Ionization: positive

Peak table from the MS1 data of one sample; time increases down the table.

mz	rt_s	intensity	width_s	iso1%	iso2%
139.967	5	1.3e1	4	-	-
130.969	6	3.6e1	4	-	-
128.952	6	3.4e1	9	-	-
186.958	6	2.9e1	4	-	-
102.091	6	1.1e1	5	-	-
391.273	7	6.1e0	3	-	-
142.963	7	1.5e1	4	-	-
159.967	8	9.1e0	4	-	-
143.956	8	1.9e1	5	-	-
111.970	8	1.2e1	3	-	-
139.028	8	7.0e0	5	-	-
100.929	8	6.1e0	3	-	-
140.960	9	7.1e0	5	-	-
163.945	9	7.1e0	4	-	-
106.990	10	7.1e0	3	-	-
143.962	10	1.9e1	4	-	-
155.004	11	8.1e0	2	-	-
107.947	11	7.1e0	5	-	-
130.965	12	4.1e1	11	-	-
145.933	12	2.2e1	2	-	-
135.944	13	1.2e1	8	-	-
117.939	13	2.7e1	5	-	-
118.941	16	1.3e1	5	-	-
158.005	17	1.8e1	9	-	-
106.990	17	9.1e0	5	-	-
145.952	18	1.1e1	4	-	-
107.955	18	1.1e1	5	-	-
143.963	19	1.8e1	3	-	-
112.959	20	1.2e1	6	-	-
135.951	20	7.8e0	4	-	-
102.012	20	1.1e1	6	-	-
159.966	20	9.1e0	5	-	-
115.966	20	6.1e0	5	-	-
128.954	21	3.6e1	13	-	-
111.027	22	6.1e0	6	-	-
145.930	22	2.2e1	10	-	-
135.946	24	1.1e1	4	-	-
130.966	24	3.5e1	5	-	-
112.953	24	1.0e1	6	-	-
107.949	25	1.0e1	9	-	-
135.948	25	1.4e1	11	-	-
106.992	25	1.1e1	5	-	-
118.943	26	1.8e1	7	-	-
100.935	26	6.1e0	9	-	-
130.968	28	3.7e1	14	-	-
102.015	28	1.1e1	6	-	-
139.025	28	6.1e0	4	-	-
118.948	29	1.1e1	3	-	-
117.939	30	2.4e1	9	-	-
100.935	30	6.1e0	9	-	-
195.915	30	8.1e0	6	-	-
281.050	30	7.8e0	7	-	-
112.959	31	1.3e1	7	-	-
163.941	31	9.1e0	4	-	-
158.004	32	2.1e1	7	-	-
128.951	34	2.8e1	15	-	-
143.960	34	1.7e1	7	-	-
149.961	34	8.1e0	2	-	-
130.005	34	5.8e0	5	-	-
102.012	34	1.2e1	5	-	-
111.031	35	8.1e0	3	-	-
135.950	37	1.1e1	4	-	-
195.905	37	6.1e0	4	-	-
117.936	38	3.0e1	10	-	-
143.957	38	1.9e1	5	-	-
114.969	38	1.3e1	3	-	-
118.949	39	1.5e1	5	-	-
112.952	39	7.3e0	3	-	-
135.946	40	1.1e1	4	-	-
107.953	40	1.0e1	5	-	-
146.166	41	4.5e1	3	-	-
646.827	42	1.4e1	4	-	-
685.814	42	1.1e1	3	-	-
296.943	42	4.8e1	3	-	-
100.025	42	4.3e1	4	-	-
416.869	42	3.9e1	4	-	-
132.997	42	3.6e1	4	-	-
105.005	42	3.4e1	5	-	-
611.883	42	3.2e1	3	-	-
117.945	42	3.0e1	4	-	-
116.986	42	3.0e1	3	-	-
152.039	42	2.9e1	4	-	-
115.989	42	2.7e1	4	-	-
755.847	42	2.6e1	3	-	-
752.856	42	1.6e1	3	-	-
525.897	43	3.5e1	3	-	-
301.903	43	3.3e1	4	-	-
446.823	43	3.2e1	3	-	-
123.042	43	3.0e1	4	-	-
110.266	43	2.5e1	3	-	-
583.895	43	1.8e1	2	-	-
153.037	43	1.5e1	4	-	-
840.830	43	1.1e1	3	-	-
452.901	43	4.2e1	3	-	-
298.942	43	2.9e1	3	-	-
170.068	43	2.8e1	3	-	-
105.963	43	1.4e1	3	-	-
216.910	43	1.1e1	3	-	-
181.987	43	7.1e0	4	-	-
300.901	44	4.3e1	3	-	-
329.885	44	1.5e1	3	-	-
149.955	44	2.2e1	2	-	-
1016.544	46	5.0e1	2	-	-
1251.395	47	5.1e1	3	-	-
1249.402	47	4.5e1	2	-	-
957.530	47	4.3e1	3	-	-
1450.314	47	3.9e1	3	-	-
1366.345	48	5.5e1	3	-	-
702.629	48	4.6e1	3	-	-
1434.334	48	3.4e1	3	-	-
133.060	50	1.8e1	4	-	-
120.067	51	4.1e1	4	-	-
510.800	51	2.5e1	3	-	-
118.087	52	4.4e1	3	-	-
127.040	52	4.3e1	3	-	-
203.052	52	3.5e1	5	-	-
202.960	52	1.3e1	5	-	-
130.966	52	1.0e1	4	-	-
502.821	53	2.2e1	4	-	-
564.215	53	4.2e1	3	-	-
204.873	53	1.4e1	5	-	-
591.041	54	3.2e1	3	-	-
161.091	56	5.2e1	3	-	-
109.031	56	4.3e1	3	-	-
491.182	56	3.8e1	3	-	-
204.086	56	3.7e1	5	-	-
1409.417	56	3.3e1	2	-	-
115.041	56	2.1e1	3	-	-
102.055	56	1.6e1	6	-	-
541.637	57	4.2e1	2	95	-
112.052	57	3.2e1	3	-	-
219.103	57	2.9e1	3	-	-
184.075	57	1.4e1	4	-	-
515.125	57	1.4e1	5	-	-
152.058	57	4.1e1	3	-	-
141.019	57	3.0e1	11	-	-
542.630	57	2.2e1	2	-	-
134.046	58	4.3e1	3	-	-
836.122	58	4.2e1	4	-	-
775.131	58	3.5e1	4	-	-
146.092	58	3.1e1	3	-	-
577.108	58	2.9e1	3	-	-
859.112	58	4.7e1	3	-	-
366.107	58	4.5e1	5	-	-
397.043	58	3.5e1	5	-	-
673.178	58	2.9e1	5	-	-
499.106	59	3.0e1	5	-	-
531.060	59	4.5e1	6	30	-
776.096	59	3.3e1	6	-	-
337.080	59	3.1e1	4	-	-
363.004	59	2.6e1	7	-	-
304.151	59	8.1e0	3	-	-
247.040	60	4.2e1	3	-	-
368.000	60	1.9e1	6	-	-
141.960	60	1.5e1	5	-	-
174.892	60	1.3e1	7	-	-
230.993	61	3.0e1	10	-	-
325.039	61	1.3e1	5	-	-
118.084	61	5.5e1	4	-	-
554.951	61	9.1e0	4	-	-
102.092	61	8.1e0	5	-	-
147.073	62	2.1e1	4	-	-
333.970	62	8.1e0	6	-	-
726.936	62	8.1e0	4	-	-
109.028	62	6.1e0	3	-	-
219.020	63	1.7e1	2	-	-
368.999	63	1.3e1	4	-	-
175.117	63	6.2e0	4	-	-
130.964	64	1.0e1	3	-	-
205.951	64	3.0e1	8	-	-
139.034	64	1.6e1	3	-	-
215.979	64	7.1e0	5	-	-
177.957	65	1.1e1	4	-	-
185.008	65	4.0e1	7	-	-
495.006	65	2.1e1	4	-	-
543.116	66	2.6e1	4	-	-
275.986	66	2.6e1	5	-	-
285.912	66	9.1e0	4	-	-
115.033	66	7.1e0	3	-	-
293.012	66	2.2e1	6	-	-
219.025	66	1.0e1	3	-	-
101.022	66	5.6e0	4	-	-
188.943	67	8.1e0	5	-	-
152.055	67	1.6e1	2	-	-
127.040	67	1.3e1	5	-	-
143.956	67	7.1e0	6	-	-
363.001	68	3.3e1	4	-	-
348.074	68	2.5e1	4	-	-
101.019	68	8.5e0	4	-	-
376.963	68	6.4e0	3	-	-
139.040	68	2.5e1	3	-	-
363.975	68	2.1e1	9	-	-
320.980	68	9.1e0	5	-	-
114.966	68	6.1e0	2	-	-
276.123	70	2.8e1	4	-	-
411.002	70	7.1e0	3	-	-
325.051	71	3.3e1	5	-	-
113.967	71	3.0e1	11	-	-
158.965	71	2.1e1	3	-	-
158.008	71	7.1e0	7	-	-
